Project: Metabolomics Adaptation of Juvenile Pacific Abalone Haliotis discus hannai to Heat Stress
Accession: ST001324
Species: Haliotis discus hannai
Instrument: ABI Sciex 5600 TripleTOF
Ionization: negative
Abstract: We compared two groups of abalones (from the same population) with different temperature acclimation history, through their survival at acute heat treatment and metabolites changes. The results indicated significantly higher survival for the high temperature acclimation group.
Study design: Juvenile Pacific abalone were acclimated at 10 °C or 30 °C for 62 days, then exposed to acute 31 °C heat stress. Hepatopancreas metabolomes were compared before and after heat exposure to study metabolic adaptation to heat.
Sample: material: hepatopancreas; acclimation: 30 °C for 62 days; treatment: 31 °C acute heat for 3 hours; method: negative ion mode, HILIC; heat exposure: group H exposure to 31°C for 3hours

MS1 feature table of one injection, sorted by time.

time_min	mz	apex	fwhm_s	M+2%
2.03	864.621	6.1e4	4	75
2.04	137.993	1.2e5	32	-
2.04	325.217	5.8e4	6	-
2.04	329.248	3.3e4	6	-
2.04	865.621	2.4e4	7	-
2.05	838.603	2.7e5	4	38
2.05	327.233	5.9e4	7	-
2.05	131.077	2.3e4	9	-
2.05	335.144	2.1e4	5	-
2.05	87.012	1.6e4	9	-
2.06	764.562	2.1e4	9	-
2.06	148.046	1.9e4	8	-
2.08	824.590	2.3e4	4	-
2.09	810.572	9.2e4	4	-
2.09	762.549	2.5e4	4	-
2.10	812.583	7.4e4	4	-
2.10	273.068	5.3e4	9	5
2.10	242.187	1.7e4	5	-
2.11	736.530	3.5e4	4	-
2.12	487.329	2.2e4	26	-
2.14	784.552	3.0e4	3	-
2.15	451.350	1.6e4	28	-
2.16	509.313	1.4e5	5	-
2.17	483.297	1.3e7	4	3
2.17	967.604	1.5e5	3	14
2.17	810.571	6.2e4	3	-
2.17	469.278	2.2e4	9	-
2.18	607.287	4.4e4	4	12
2.18	225.172	3.1e4	44	-
2.19	220.039	3.4e4	11	-
2.19	814.601	2.6e4	4	-
2.20	248.094	2.0e4	4	-
2.20	311.183	2.0e4	30	-
2.20	236.035	1.9e4	8	-
2.21	785.559	1.6e4	4	-
2.22	786.571	2.3e4	6	-
2.26	736.550	1.9e4	5	-
2.30	353.249	6.8e4	9	5
2.32	224.034	3.2e4	21	-
2.33	483.297	9.1e6	3	3
